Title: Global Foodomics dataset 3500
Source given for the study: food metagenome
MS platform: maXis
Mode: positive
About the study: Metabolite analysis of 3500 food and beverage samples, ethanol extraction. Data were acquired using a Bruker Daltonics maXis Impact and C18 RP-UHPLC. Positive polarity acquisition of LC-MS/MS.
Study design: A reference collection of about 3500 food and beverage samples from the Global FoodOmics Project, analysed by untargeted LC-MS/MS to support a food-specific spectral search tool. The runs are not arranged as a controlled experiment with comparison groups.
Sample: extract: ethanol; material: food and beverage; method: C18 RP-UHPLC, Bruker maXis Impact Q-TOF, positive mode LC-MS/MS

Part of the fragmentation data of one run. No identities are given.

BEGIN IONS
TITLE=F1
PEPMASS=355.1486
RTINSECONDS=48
84.080 58
110.060 85
126.053 79
129.102 111
136.074 314
152.069 54
164.068 999
165.070 65
182.078 199
259.106 72
END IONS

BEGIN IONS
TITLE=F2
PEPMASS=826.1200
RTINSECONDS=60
188.069 247
189.072 26
205.096 115
622.028 999
623.030 150
END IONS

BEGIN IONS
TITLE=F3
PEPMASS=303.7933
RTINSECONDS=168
70.063 108
95.058 106
110.069 999
112.085 164
135.067 260
136.048 173
136.074 155
148.075 108
167.091 228
193.069 418
END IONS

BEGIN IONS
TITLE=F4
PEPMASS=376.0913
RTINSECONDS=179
117.031 83
145.026 267
177.053 999
178.056 144
195.063 114
207.041 54
219.014 83
233.011 90
251.022 126
269.030 119
END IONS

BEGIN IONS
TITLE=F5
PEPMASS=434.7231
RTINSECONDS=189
86.095 163
127.084 105
152.069 343
173.090 243
173.127 999
174.133 108
198.076 309
201.122 185
215.102 176
232.126 150
END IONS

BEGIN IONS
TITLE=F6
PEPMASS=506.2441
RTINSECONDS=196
86.093 64
120.079 135
129.101 90
134.041 42
136.076 74
177.053 52
317.050 168
323.119 45
332.076 999
333.080 198
END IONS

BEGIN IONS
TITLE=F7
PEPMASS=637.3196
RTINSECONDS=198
136.075 434
157.094 409
185.089 472
242.113 821
318.143 449
377.180 999
405.177 721
490.265 326
518.260 475
637.320 515
END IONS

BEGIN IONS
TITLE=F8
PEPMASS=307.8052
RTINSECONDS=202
72.080 125
110.070 999
112.085 132
135.065 170
136.073 202
151.084 146
162.053 142
167.091 248
193.070 516
230.127 310
END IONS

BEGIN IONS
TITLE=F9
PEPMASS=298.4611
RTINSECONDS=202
95.059 128
110.070 999
112.085 142
134.058 157
135.066 148
136.073 233
151.085 134
167.091 168
193.071 443
230.127 244
END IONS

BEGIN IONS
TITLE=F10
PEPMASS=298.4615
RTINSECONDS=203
110.070 999
112.086 121
134.058 122
135.065 135
136.047 127
136.073 161
151.085 152
167.091 165
193.070 445
230.127 204
END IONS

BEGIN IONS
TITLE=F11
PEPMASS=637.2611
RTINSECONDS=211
127.084 238
155.079 397
159.090 226
231.095 999
250.120 142
288.117 916
289.118 157
305.126 180
322.154 350
323.157 156
END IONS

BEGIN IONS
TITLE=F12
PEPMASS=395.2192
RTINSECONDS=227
84.080 199
120.080 157
129.100 92
130.064 196
132.082 999
133.084 102
147.042 78
159.089 169
170.058 82
217.119 72
END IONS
